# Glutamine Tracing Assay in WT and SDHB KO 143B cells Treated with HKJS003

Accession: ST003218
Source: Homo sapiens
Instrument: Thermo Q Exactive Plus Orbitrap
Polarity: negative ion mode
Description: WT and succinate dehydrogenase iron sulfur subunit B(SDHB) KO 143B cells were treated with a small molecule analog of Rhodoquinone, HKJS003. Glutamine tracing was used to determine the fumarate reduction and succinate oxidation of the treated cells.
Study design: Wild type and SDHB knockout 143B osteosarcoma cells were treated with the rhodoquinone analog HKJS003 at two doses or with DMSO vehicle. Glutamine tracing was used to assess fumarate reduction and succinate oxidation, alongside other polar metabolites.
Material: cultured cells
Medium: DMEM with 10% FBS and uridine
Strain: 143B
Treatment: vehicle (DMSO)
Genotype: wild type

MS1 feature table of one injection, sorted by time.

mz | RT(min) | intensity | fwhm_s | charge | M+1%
161.842 | 7.72 | 6.5e4 | 6 | - | -
140.034 | 7.72 | 6.3e4 | 7 | - | -
312.091 | 7.72 | 5.8e4 | 20 | - | -
334.913 | 7.72 | 5.7e4 | 3 | - | -
396.984 | 7.72 | 5.7e4 | 6 | - | -
270.899 | 7.72 | 5.6e4 | 6 | - | -
318.010 | 7.72 | 2.8e5 | 6 | - | -
309.096 | 7.72 | 1.9e5 | 6 | - | -
247.041 | 7.72 | 7.4e4 | 17 | - | -
328.062 | 7.72 | 5.8e4 | 12 | - | -
211.973 | 7.74 | 2.9e5 | 6 | - | -
239.077 | 7.74 | 1.3e5 | 7 | - | -
329.153 | 7.74 | 1.1e5 | 7 | - | -
353.014 | 7.74 | 9.7e4 | 6 | - | -
191.019 | 7.74 | 9.3e4 | 6 | - | -
227.951 | 7.74 | 6.7e4 | 4 | - | -
471.079 | 7.74 | 6.7e4 | 4 | - | -
247.920 | 7.74 | 8.3e4 | 4 | - | -
132.867 | 7.76 | 2.7e5 | 42 | - | -
136.891 | 7.76 | 2.7e5 | 33 | - | -
369.121 | 7.76 | 1.5e5 | 7 | - | -
134.864 | 7.76 | 1.4e5 | 42 | - | -
102.018 | 7.76 | 1.4e5 | 37 | - | -
136.862 | 7.76 | 1.0e5 | 9 | - | -
412.970 | 7.76 | 9.1e4 | 4 | - | -
156.066 | 7.76 | 7.3e4 | 9 | - | -
258.982 | 7.76 | 7.0e4 | 4 | - | -
230.986 | 7.76 | 6.8e4 | 14 | - | -
355.011 | 7.76 | 6.7e4 | 6 | - | -
246.922 | 7.77 | 3.2e5 | 7 | - | -
248.919 | 7.77 | 2.1e5 | 9 | - | -
129.018 | 7.79 | 3.0e5 | 49 | - | -
113.060 | 7.79 | 1.3e5 | 26 | - | -
155.070 | 7.79 | 1.1e5 | 16 | - | -
140.071 | 7.79 | 1.0e5 | 21 | - | -
130.094 | 7.79 | 9.0e4 | 6 | - | -
169.086 | 7.79 | 8.5e4 | 6 | - | -
84.027 | 7.79 | 7.8e4 | 6 | - | -
116.079 | 7.79 | 7.5e4 | 7 | - | -
244.986 | 7.79 | 7.1e4 | 7 | - | -
201.113 | 7.79 | 6.6e4 | 7 | - | -
295.055 | 7.79 | 1.5e5 | 7 | 1 | 14
329.006 | 7.79 | 1.1e5 | 5 | - | -
178.006 | 7.81 | 2.4e5 | 9 | - | -
330.004 | 7.81 | 1.1e5 | 9 | - | -
117.068 | 7.81 | 9.1e4 | 9 | - | -
151.039 | 7.81 | 7.7e4 | 6 | - | -
91.039 | 7.81 | 7.5e4 | 6 | - | -
213.149 | 7.81 | 6.8e4 | 7 | - | -
87.019 | 7.81 | 6.5e4 | 6 | - | -
233.968 | 7.81 | 6.4e4 | 4 | - | -
293.011 | 7.82 | 2.1e5 | 8 | - | -
317.050 | 7.82 | 8.5e4 | 6 | - | -
76.003 | 7.84 | 1.3e5 | 10 | - | -
145.086 | 7.84 | 1.1e5 | 42 | - | -
155.107 | 7.84 | 1.1e5 | 23 | - | -
159.102 | 7.84 | 1.0e5 | 21 | - | -
280.983 | 7.84 | 9.4e4 | 24 | - | -
182.963 | 7.84 | 8.7e4 | 10 | - | -
211.134 | 7.84 | 6.8e4 | 9 | - | -
172.105 | 7.84 | 6.1e4 | 9 | - | -
319.047 | 7.84 | 5.6e4 | 3 | - | -
295.007 | 7.84 | 6.8e4 | 10 | - | -
133.991 | 7.86 | 2.3e5 | 58 | - | -
212.053 | 7.86 | 1.8e5 | 9 | - | -
94.040 | 7.86 | 1.2e5 | 6 | - | -
238.085 | 7.86 | 1.2e5 | 4 | - | -
400.131 | 7.86 | 1.2e5 | 6 | 1 | 17
79.029 | 7.86 | 1.0e5 | 6 | - | -
144.066 | 7.86 | 9.5e4 | 7 | - | -
116.042 | 7.86 | 8.3e4 | 9 | - | -
226.085 | 7.86 | 7.5e4 | 13 | - | -
141.055 | 7.86 | 7.2e4 | 6 | - | -
245.079 | 7.86 | 6.5e4 | 4 | - | -
505.249 | 7.86 | 6.4e4 | 13 | - | -
234.063 | 7.86 | 5.6e4 | 6 | - | -
260.079 | 7.86 | 5.5e4 | 4 | - | -
378.137 | 7.86 | 1.6e5 | 7 | 1 | 23
412.088 | 7.86 | 1.5e5 | 7 | - | -
281.073 | 7.86 | 1.4e5 | 7 | - | -
292.017 | 7.86 | 1.4e5 | 9 | - | -
413.085 | 7.86 | 7.0e4 | 7 | - | -
329.139 | 7.86 | 6.0e4 | 9 | - | -
72.008 | 7.88 | 3.7e5 | 16 | - | -
203.028 | 7.88 | 2.7e5 | 9 | - | -
200.053 | 7.88 | 2.6e5 | 9 | - | -
305.104 | 7.88 | 1.8e5 | 9 | - | -
293.029 | 7.88 | 1.4e5 | 6 | - | -
170.996 | 7.88 | 1.4e5 | 26 | - | -
165.019 | 7.88 | 1.3e5 | 16 | - | -
158.043 | 7.88 | 1.1e5 | 7 | - | -
186.038 | 7.88 | 1.1e5 | 7 | - | -
100.984 | 7.88 | 1.1e5 | 17 | - | -
103.998 | 7.88 | 9.3e4 | 23 | - | -
340.071 | 7.88 | 6.0e4 | 7 | - | -
374.094 | 7.89 | 1.7e5 | 9 | 1 | 11
275.065 | 7.89 | 7.8e4 | 7 | - | -
664.119 | 7.89 | 6.4e4 | 13 | 1 | 27
117.045 | 7.91 | 1.3e5 | 13 | - | -
199.097 | 7.91 | 1.2e5 | 16 | - | -
